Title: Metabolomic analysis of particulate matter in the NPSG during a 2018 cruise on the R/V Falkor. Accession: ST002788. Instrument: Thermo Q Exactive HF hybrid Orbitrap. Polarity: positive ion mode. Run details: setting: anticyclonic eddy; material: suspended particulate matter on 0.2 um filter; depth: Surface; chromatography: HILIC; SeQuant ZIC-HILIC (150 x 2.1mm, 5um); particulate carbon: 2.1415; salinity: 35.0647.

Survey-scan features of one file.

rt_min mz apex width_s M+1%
9.91 181.122 1.9e5 513 -
9.91 318.191 1.8e5 482 -
9.91 262.165 1.6e5 209 -
9.91 322.186 1.4e5 201 -
9.91 306.191 1.4e5 201 -
9.91 85.029 1.3e5 24 -
9.91 213.112 1.1e5 411 -
9.91 202.108 1.1e5 27 -
9.91 276.181 9.9e4 201 -
9.91 274.165 9.2e4 144 -
9.91 301.165 7.9e4 149 -
9.91 290.196 7.3e4 176 -
9.91 306.155 6.8e4 82 -
9.91 478.053 5.8e4 7 -
9.91 436.255 5.8e4 104 -
9.91 218.103 5.8e4 83 -
9.91 390.212 5.3e4 26 -
9.91 232.191 4.7e4 11 -
9.91 167.143 4.5e4 68 -
9.91 227.212 4.5e4 12 -
9.92 211.133 2.4e5 485 -
9.92 239.139 1.9e5 210 -
9.92 165.091 1.6e5 504 -
9.92 157.086 1.5e5 480 -
9.92 182.045 1.4e5 84 -
9.92 146.081 1.3e5 140 -
9.92 229.144 1.2e5 346 -
9.92 185.117 1.2e5 208 -
9.92 133.061 1.0e5 8 -
9.92 212.128 1.0e5 212 -
9.92 135.081 9.9e4 103 -
9.92 217.107 9.4e4 208 -
9.92 154.086 8.8e4 382 -
9.92 258.134 6.9e4 107 -
9.92 156.102 6.3e4 321 -
9.92 98.069 5.8e4 350 -
9.92 316.176 5.2e4 184 -
9.92 227.092 5.1e4 28 -
9.92 272.149 5.0e4 29 -
9.92 318.155 4.9e4 36 -
9.92 172.133 4.1e4 24 -
9.92 207.073 4.0e4 8 -
9.92 153.102 3.4e4 8 -
9.94 170.118 1.5e5 398 -
9.94 99.081 1.2e5 212 -
9.94 320.171 7.6e4 135 -
9.94 138.028 7.4e4 178 -
9.94 163.112 6.5e4 147 -
9.94 406.244 6.3e4 92 -
9.94 394.244 6.2e4 79 -
9.94 119.069 5.2e4 206 -
9.94 334.223 5.0e4 186 -
9.94 207.102 4.9e4 26 -
9.94 214.144 4.0e4 12 -
9.94 100.113 3.9e4 9 -
9.95 127.076 2.0e5 528 -
9.95 123.117 1.5e5 529 -
9.95 304.176 1.3e5 364 -
9.95 149.096 8.5e4 355 -
9.95 364.197 6.8e4 86 -
9.95 420.259 6.7e4 100 -
9.95 228.131 5.0e4 52 -
9.95 87.056 4.9e4 9 -
9.95 360.238 3.8e4 6 -
9.95 223.064 3.3e4 6 -
9.98 352.197 7.5e4 99 -
9.98 85.065 5.5e4 191 -
9.98 143.107 4.6e4 48 -
10.00 145.050 1.0e5 26 -
10.00 184.083 5.1e4 10 -
10.00 157.029 4.3e4 9 -
10.01 133.061 7.8e4 5 -
10.01 418.244 4.4e4 42 -
10.01 172.116 4.1e4 11 -
10.01 152.082 3.9e4 6 -
10.03 102.046 7.4e4 11 -
10.03 241.155 5.3e4 56 -
10.03 134.081 3.9e4 10 -
10.05 365.093 1.1e5 11 -
10.05 127.039 9.4e4 19 -
10.05 89.042 7.1e4 12 -
10.05 71.050 3.8e4 12 -
10.06 168.044 1.4e5 48 -
10.06 151.070 8.4e4 13 -
10.06 174.113 8.2e4 181 -
10.06 97.029 8.1e4 22 -
10.06 337.153 7.9e4 10 -
10.06 368.228 7.6e4 94 -
10.06 223.987 3.3e4 8 -
10.08 171.065 1.5e5 154 -
10.08 216.123 1.4e5 19 -
10.08 151.123 7.4e4 353 -
10.09 377.133 1.8e5 12 -
10.09 234.134 1.7e5 209 -
10.09 371.187 1.2e5 13 -
10.09 116.107 1.2e5 209 -
10.09 197.154 8.7e4 521 -
10.09 408.223 7.2e4 96 -
10.09 325.113 6.7e4 12 -
10.09 123.092 6.5e4 336 -
